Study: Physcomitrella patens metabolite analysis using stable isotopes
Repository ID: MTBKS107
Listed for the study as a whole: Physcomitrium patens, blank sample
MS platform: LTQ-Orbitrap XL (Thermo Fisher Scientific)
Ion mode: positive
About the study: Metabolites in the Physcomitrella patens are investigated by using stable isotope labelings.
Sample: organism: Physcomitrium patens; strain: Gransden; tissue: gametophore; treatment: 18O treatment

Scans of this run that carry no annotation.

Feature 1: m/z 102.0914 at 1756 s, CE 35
m/z  Intensität
81.5721  999
90.3722  379
60.1418  319
74.2407  41
85.1621  27

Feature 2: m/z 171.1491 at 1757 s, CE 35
m/z  Intensität
72.0994  999
153.1811  403
130.0104  162
129.1652  97
138.9430  68
134.9539  62
109.0862  43
127.1206  41
83.1181  36
154.1485  30
115.0360  25
91.0460  23
148.0695  20

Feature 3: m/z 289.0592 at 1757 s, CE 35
m/z  Intensität
153.1009  999
163.0499  422
171.1831  336
271.2714  323
247.2083  215
137.1274  168
243.0586  142
268.9992  115
231.1450  106
233.2275  100
205.0693  96
139.0883  93
248.0182  92
221.1262  74
253.0214  74
179.1144  70
181.0767  69
149.1385  67
259.1831  66
195.1995  57
261.2249  54
274.0916  52
189.1943  47
258.2054  33
177.1726  32
217.1864  29
135.1202  29
165.1688  29

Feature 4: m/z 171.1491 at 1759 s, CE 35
m/z  Intensität
89.1223  999
153.1358  59
130.1022  34

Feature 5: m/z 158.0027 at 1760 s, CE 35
m/z  Intensität
117.0238  999
107.0993  252

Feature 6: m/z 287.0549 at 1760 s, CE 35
m/z  Intensität
287.0548  999
153.0642  396
269.1379  296
241.1284  153
246.0102  126
245.1855  99
268.2502  75
255.1750  67
242.0883  66
259.1780  63
161.0857  53
227.2110  46
136.9201  43
135.1612  30
269.8595  29
200.0539  28
188.2073  28
244.2045  27
251.1051  24
270.9608  23
215.2074  22
231.1139  19
179.1313  18
213.0582  18
133.0674  18
229.1236  16
239.0602  16
154.1290  16

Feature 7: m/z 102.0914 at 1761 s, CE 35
m/z  Intensität
98.9255  999
91.0876  263
87.9169  106

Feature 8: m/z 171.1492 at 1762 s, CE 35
m/z  Intensität
153.1548  999
130.1213  375
151.0482  173
139.0558  138
150.0453  134
113.1234  99
154.1217  84
156.0514  78
141.0768  59
161.8754  58
111.0222  47
67.0776  38
159.0580  36
166.1346  35
89.9519  33
142.0876  22
92.1017  20

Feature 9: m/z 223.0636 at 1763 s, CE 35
m/z  Intensität
207.0598  999
209.0914  92
205.0671  26

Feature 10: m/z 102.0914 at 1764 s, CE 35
m/z  Intensität
81.6557  999
60.1411  325
90.5408  274
89.9385  73
74.1992  44

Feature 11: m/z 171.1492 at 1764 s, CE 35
m/z  Intensität
89.1155  999
153.1096  55
130.0029  39

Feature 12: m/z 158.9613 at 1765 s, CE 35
m/z  Intensität
97.0300  999
115.0090  168
129.0603  91
118.0880  84
117.1014  55
100.9929  36
138.0759  24
